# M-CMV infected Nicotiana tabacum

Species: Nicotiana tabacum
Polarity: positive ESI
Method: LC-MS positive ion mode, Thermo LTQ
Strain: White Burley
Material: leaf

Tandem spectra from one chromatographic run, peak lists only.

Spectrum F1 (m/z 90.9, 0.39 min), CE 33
90.9 999, 73.0 196, 61.9 34, 60.8 20, 62.9 11

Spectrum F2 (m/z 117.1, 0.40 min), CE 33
83.9 999, 117.1 910, 60.9 785, 98.9 528, 84.9 245, 97.8 196, 99.9 160, 74.0 130, 72.0 111, 87.8 111, 75.0 77, 70.0 70, 88.8 61, 71.0 36

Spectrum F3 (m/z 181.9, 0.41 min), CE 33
134.0 999, 133.0 501, 135.0 385, 164.0 218, 163.1 97, 136.0 49, 165.0 35, 162.0 33, 149.0 26, 160.9 18, 153.1 13

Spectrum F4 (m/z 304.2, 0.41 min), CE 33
287.0 999, 286.3 270, 199.1 190, 198.5 29, 111.0 21

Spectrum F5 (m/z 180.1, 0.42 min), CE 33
163.1 999, 134.0 578, 133.0 473, 134.9 171, 161.9 119, 161.0 106, 131.8 52, 123.0 39, 151.1 32, 180.0 26, 152.0 18, 135.9 18

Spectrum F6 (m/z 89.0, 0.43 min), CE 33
88.8 999, 61.0 209, 71.1 7

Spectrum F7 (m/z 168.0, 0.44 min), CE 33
150.0 999, 151.0 618, 149.0 306, 121.0 236, 121.9 140, 138.9 86, 140.0 76, 123.0 47, 131.2 43, 167.9 38, 134.9 35, 124.9 31, 109.1 24, 131.9 19

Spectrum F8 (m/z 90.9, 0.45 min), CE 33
90.9 999, 72.9 172, 60.9 30, 62.0 19, 62.9 9

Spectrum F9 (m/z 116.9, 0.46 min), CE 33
83.9 999, 116.9 706, 98.9 460, 60.8 392, 84.9 176, 97.7 170, 99.9 125, 87.9 104, 71.9 103, 73.9 96, 88.9 95, 70.0 67, 74.9 60, 72.9 37

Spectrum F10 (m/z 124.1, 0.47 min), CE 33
106.9 999, 124.0 412, 67.9 69, 105.9 26, 94.9 20, 78.9 16, 56.9 13

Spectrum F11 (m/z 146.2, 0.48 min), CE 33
129.1 999, 71.9 459, 74.9 248, 112.0 129, 146.0 57, 127.0 38, 57.9 32

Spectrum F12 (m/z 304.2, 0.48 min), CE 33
287.0 999, 199.1 193, 286.2 187, 285.4 28, 110.9 24

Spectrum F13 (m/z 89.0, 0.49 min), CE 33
88.9 999, 60.9 213, 71.0 6

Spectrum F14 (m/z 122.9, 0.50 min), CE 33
104.8 999, 123.0 653, 95.0 41, 78.9 39, 105.9 34, 81.1 13, 94.0 10

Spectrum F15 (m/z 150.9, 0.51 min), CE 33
132.7 999, 123.1 134, 150.9 123, 122.0 26, 131.1 11

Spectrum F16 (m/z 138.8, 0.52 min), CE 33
120.9 999, 138.9 491, 120.0 239, 68.9 163, 92.8 122, 129.5 115, 94.9 105, 110.9 73, 82.9 56, 110.0 41, 96.9 34, 93.9 33, 95.9 28, 98.7 28

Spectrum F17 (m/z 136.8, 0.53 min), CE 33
136.9 999, 119.0 775, 117.8 504, 92.9 449, 94.8 219, 109.0 193, 80.9 174, 107.9 49, 90.8 40, 99.9 23, 107.0 20, 89.9 19, 134.9 17

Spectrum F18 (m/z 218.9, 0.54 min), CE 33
200.9 999, 218.8 417

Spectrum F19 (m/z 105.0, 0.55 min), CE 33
86.8 999, 105.0 526

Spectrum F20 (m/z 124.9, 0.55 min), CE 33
106.8 999, 105.9 337, 125.1 183, 104.9 23, 81.0 15, 107.9 14, 96.9 11

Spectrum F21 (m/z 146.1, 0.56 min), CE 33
129.0 999, 72.0 479, 75.0 247, 111.9 151, 146.1 43, 127.0 34, 57.9 32

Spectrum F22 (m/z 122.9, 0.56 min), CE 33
104.8 999, 122.9 63

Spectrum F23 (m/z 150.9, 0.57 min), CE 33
132.9 999, 150.8 99, 123.1 23

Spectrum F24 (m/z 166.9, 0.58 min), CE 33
148.8 999, 120.8 69, 167.0 60, 139.1 38, 134.9 24, 123.0 23, 138.2 13

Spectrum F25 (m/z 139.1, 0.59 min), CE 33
120.9 999, 139.0 92, 94.9 28, 68.9 21, 82.9 12, 92.8 12

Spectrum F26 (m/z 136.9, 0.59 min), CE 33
118.8 999, 117.9 950, 137.0 776, 93.0 306, 108.9 214, 94.9 206, 107.8 99, 89.9 95, 81.0 93, 116.8 50, 100.1 50, 115.8 42, 90.9 36, 104.0 26

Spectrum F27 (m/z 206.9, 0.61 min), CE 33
122.8 999

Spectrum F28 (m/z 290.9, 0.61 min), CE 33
206.8 999, 122.8 16

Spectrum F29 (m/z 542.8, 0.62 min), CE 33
458.8 999, 290.8 200, 458.2 145, 374.8 85, 206.9 20

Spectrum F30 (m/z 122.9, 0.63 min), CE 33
122.9 999

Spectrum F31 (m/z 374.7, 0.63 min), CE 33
290.9 999, 207.0 23

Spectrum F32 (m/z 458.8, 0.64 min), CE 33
290.9 999, 374.6 235, 206.9 150

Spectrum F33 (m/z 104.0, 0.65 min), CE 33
104.0 999

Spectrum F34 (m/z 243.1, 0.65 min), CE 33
103.9 999, 207.1 20

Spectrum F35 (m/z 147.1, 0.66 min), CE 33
130.0 999, 100.9 17

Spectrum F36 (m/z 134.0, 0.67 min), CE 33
115.9 999, 87.9 260, 87.0 236, 134.0 64, 74.0 11

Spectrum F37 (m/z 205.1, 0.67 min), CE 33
187.1 999, 170.2 424, 186.1 109, 169.1 61, 188.1 29

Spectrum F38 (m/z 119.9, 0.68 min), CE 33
101.9 999, 73.9 863, 120.0 508

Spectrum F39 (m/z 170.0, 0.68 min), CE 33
151.9 999, 77.8 841, 73.9 307, 150.8 161, 141.0 82, 122.9 82, 153.0 64, 134.1 63, 102.0 54, 55.8 49, 78.9 36, 72.0 26, 170.0 24, 89.0 21

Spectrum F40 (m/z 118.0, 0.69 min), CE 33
118.0 999, 100.0 6

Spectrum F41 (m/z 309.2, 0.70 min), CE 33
291.2 999, 273.2 234, 292.2 42, 274.2 26, 225.2 17

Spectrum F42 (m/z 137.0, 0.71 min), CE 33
118.9 999, 90.9 409, 108.8 177, 136.9 74, 93.0 28, 81.0 23, 95.0 19

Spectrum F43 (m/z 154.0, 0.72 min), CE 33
136.9 999, 136.0 113, 134.9 64, 107.0 21, 109.1 17, 125.1 13

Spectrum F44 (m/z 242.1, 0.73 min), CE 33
79.9 999, 223.2 55, 225.0 53, 224.1 49, 207.2 20

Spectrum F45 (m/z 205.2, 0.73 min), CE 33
187.1 999, 170.1 324, 186.1 194, 169.4 119, 187.9 59, 158.1 29, 149.1 26, 159.1 20, 168.2 13

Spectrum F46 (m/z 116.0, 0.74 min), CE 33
115.9 999, 69.8 386, 97.0 10

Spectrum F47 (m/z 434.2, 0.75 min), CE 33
416.9 999, 254.9 466, 163.1 15, 415.4 11

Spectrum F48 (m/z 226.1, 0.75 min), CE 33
123.9 999, 103.0 214, 124.9 58, 84.8 16

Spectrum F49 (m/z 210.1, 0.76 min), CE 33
193.0 999, 73.9 19

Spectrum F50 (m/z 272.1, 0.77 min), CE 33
255.0 999

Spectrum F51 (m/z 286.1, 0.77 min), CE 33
123.9 999, 251.1 131, 269.2 61, 268.4 19

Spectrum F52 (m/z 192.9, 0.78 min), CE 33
146.8 999, 156.8 869, 175.0 156, 164.7 88, 139.1 51, 128.9 33, 174.2 24, 95.0 20, 164.0 18

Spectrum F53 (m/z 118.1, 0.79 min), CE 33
100.9 999, 118.0 719, 100.0 178, 99.0 12

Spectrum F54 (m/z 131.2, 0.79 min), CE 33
113.9 999, 131.0 168, 113.1 12, 72.0 11

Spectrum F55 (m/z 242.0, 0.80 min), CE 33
224.0 999, 225.0 303, 189.0 193, 207.0 154, 206.4 51

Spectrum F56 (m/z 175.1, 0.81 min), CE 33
111.9 999, 129.0 839, 128.1 794, 157.0 315, 83.9 159, 158.0 32, 156.1 30, 116.0 30, 114.9 26, 139.2 24, 69.9 24, 140.0 15, 85.1 11

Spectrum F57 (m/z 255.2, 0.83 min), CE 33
123.0 999

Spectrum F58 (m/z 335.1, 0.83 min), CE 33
122.9 999, 219.0 10

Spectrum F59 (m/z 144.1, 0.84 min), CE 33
84.0 999, 143.9 356, 124.9 47, 85.0 39, 126.9 28, 125.9 21, 97.0 16

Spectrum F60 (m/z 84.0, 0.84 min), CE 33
83.9 999
